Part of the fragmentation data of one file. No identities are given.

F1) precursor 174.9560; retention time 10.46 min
118.966:13%
146.961:100%
174.956:11%

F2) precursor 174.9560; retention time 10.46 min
118.966:12%
146.961:100%
174.956:10%

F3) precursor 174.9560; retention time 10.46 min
118.966:13%
146.961:100%
174.956:11%

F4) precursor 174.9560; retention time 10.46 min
118.966:12%
146.961:100%
174.956:11%

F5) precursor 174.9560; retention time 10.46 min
118.966:12%
146.961:100%
174.956:11%

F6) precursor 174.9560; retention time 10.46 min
118.966:11%
146.961:100%
174.956:11%

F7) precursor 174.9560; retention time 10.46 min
118.966:12%
146.961:100%
174.956:10%

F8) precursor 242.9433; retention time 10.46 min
146.961:32%
174.956:100%

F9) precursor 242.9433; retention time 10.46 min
146.961:46%
174.956:100%

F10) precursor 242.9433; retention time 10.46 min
146.961:36%
174.956:100%

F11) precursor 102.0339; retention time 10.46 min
56.965:100%
79.018:44%
88.023:19%

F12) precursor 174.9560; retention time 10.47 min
164.927:18%
166.924:6%
174.956:100%

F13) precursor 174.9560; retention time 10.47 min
118.966:12%
146.961:100%
174.956:11%

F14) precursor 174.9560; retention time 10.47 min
118.966:12%
146.961:100%
174.956:11%

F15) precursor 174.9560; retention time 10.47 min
118.966:11%
146.961:100%
174.956:11%

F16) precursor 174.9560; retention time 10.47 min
118.966:11%
146.961:100%
174.956:11%

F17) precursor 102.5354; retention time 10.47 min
56.965:100%
79.018:46%

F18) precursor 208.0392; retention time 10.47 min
84.960:100%
143.997:49%

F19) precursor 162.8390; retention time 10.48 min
118.992:4%
162.839:100%

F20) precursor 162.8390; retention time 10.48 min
118.992:13%
162.839:100%

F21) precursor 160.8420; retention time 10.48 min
158.847:6%
160.842:100%

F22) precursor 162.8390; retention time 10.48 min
118.992:4%
162.839:100%

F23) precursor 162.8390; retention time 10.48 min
118.993:33%
162.839:100%

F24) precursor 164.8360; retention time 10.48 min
108.937:2%
136.932:60%
164.836:100%

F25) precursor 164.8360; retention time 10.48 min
117.929:6%
136.932:11%
164.837:100%

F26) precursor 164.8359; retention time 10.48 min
136.932:54%
164.836:100%

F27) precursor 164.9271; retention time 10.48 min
164.927:100%

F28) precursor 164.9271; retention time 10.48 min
136.933:100%
164.927:13%

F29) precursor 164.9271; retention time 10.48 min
136.933:100%
164.927:13%

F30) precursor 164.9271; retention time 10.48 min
136.932:100%

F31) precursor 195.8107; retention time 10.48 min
195.811:100%

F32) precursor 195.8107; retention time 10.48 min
160.842:90%
195.811:100%

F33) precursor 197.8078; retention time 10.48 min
160.842:25%
162.839:68%
197.808:100%

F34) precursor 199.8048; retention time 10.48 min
164.927:61%
166.924:19%
195.811:81%
197.808:100%
199.805:48%

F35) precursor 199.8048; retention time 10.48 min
162.839:48%
164.836:42%
199.805:100%

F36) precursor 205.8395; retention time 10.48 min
122.894:6%
125.873:16%
157.863:100%
160.842:26%
161.850:46%
205.840:7%

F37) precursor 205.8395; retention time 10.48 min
125.873:16%
157.863:100%
160.842:24%
161.850:43%

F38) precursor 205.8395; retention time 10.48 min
157.863:100%
161.850:44%

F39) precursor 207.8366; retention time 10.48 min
122.894:5%
125.873:8%
127.870:15%
157.863:52%
159.860:100%
162.839:39%
163.847:68%
207.837:11%

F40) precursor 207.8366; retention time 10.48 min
157.863:58%
159.860:100%
162.839:38%
163.847:66%

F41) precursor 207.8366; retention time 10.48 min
61.988:78%
103.920:100%
157.863:51%
159.860:99%
163.847:67%

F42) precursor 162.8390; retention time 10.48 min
118.993:4%
162.839:100%

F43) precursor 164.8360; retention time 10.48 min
108.938:2%
136.933:56%
164.836:100%

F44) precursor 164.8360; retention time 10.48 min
117.929:7%
136.932:8%
164.836:100%

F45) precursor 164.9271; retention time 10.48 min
136.932:100%
164.927:13%

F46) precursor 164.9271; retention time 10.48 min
136.932:100%
164.927:13%

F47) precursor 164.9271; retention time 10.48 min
136.932:100%

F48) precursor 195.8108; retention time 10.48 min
160.842:95%
195.811:100%

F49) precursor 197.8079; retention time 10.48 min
195.811:79%
197.808:100%

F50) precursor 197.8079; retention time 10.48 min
160.842:26%
162.839:69%
197.808:100%

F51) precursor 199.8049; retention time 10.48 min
162.839:49%
164.836:44%
199.805:100%

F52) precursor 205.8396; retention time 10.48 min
122.894:5%
125.873:16%
155.868:2%
157.863:100%
160.842:27%
161.850:45%
205.840:7%

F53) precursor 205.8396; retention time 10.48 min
125.873:16%
157.863:100%
160.842:25%
161.850:42%

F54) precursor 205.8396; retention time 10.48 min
157.863:100%
161.850:40%

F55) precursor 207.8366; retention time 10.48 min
164.927:40%
166.924:13%
195.811:52%
197.808:66%
199.805:31%
201.802:7%
203.844:6%
205.840:100%
207.837:95%

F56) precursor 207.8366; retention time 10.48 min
122.894:6%
125.873:8%
127.870:16%
157.863:54%
159.860:100%
162.839:38%
163.847:71%
207.837:11%

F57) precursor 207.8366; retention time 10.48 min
157.863:51%
159.860:100%
162.839:37%
163.847:66%

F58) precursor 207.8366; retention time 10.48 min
61.988:87%
103.920:98%
159.860:100%
163.847:65%

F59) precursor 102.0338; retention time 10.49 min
56.965:100%
79.018:42%
88.023:27%
97.008:34%

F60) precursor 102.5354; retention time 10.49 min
56.965:100%
79.018:38%

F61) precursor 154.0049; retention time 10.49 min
71.952:100%
148.977:58%

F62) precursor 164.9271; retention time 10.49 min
136.932:100%
164.927:13%

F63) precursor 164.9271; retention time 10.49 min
136.932:100%
164.927:13%

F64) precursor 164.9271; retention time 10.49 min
136.932:100%

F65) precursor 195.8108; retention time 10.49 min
160.842:95%
195.811:100%

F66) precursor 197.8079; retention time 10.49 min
160.842:25%
162.839:66%
197.808:100%

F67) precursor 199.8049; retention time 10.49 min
162.839:45%
164.836:40%
199.805:100%

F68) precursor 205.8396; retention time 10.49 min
122.894:5%
125.873:15%
155.867:2%
157.863:100%
160.842:25%
161.850:44%
205.839:7%

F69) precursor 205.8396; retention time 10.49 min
125.873:16%
157.863:100%
160.842:26%
161.850:43%

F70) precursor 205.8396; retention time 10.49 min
157.863:100%
161.850:45%

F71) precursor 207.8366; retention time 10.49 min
122.894:5%
125.873:8%
127.870:15%
157.863:53%
159.860:100%
162.839:38%
163.847:68%
207.837:11%

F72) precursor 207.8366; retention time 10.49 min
157.863:51%
159.860:100%
162.839:41%
163.847:69%

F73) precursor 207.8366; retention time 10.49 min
61.988:70%
103.920:99%
157.863:51%
159.860:100%
163.847:68%

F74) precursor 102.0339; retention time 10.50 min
56.965:100%
79.018:49%
88.023:27%
97.008:24%

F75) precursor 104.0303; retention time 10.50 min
97.008:100%

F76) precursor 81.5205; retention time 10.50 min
81.521:100%

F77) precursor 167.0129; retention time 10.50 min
84.960:100%
102.970:18%
120.981:6%
125.986:4%
143.997:6%

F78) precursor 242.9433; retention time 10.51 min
174.956:100%
175.959:3%
242.943:20%

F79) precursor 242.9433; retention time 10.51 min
146.961:40%
174.956:100%

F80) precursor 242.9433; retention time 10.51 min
146.961:39%
174.956:100%

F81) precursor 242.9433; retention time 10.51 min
146.961:37%
174.956:100%

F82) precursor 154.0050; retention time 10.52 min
97.991:6%
102.034:100%
104.030:3%
111.039:8%
125.986:13%
139.018:8%

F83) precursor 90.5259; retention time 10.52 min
56.965:100%

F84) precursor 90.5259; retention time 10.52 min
56.965:100%

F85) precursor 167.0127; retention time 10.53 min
84.960:100%
102.970:19%
120.981:6%
125.986:4%
143.997:6%

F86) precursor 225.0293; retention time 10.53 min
101.950:75%
160.987:100%

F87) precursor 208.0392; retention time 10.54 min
84.960:100%
143.997:46%

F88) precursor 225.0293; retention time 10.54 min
101.950:76%
119.960:40%
137.971:27%
160.987:100%
178.997:36%
201.973:47%

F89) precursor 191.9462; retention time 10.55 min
61.988:100%
145.863:3%
163.952:19%
191.946:7%

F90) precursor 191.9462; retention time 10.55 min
61.988:100%
163.951:20%
191.946:7%

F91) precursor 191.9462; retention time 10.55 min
61.988:100%
163.951:19%
191.946:7%
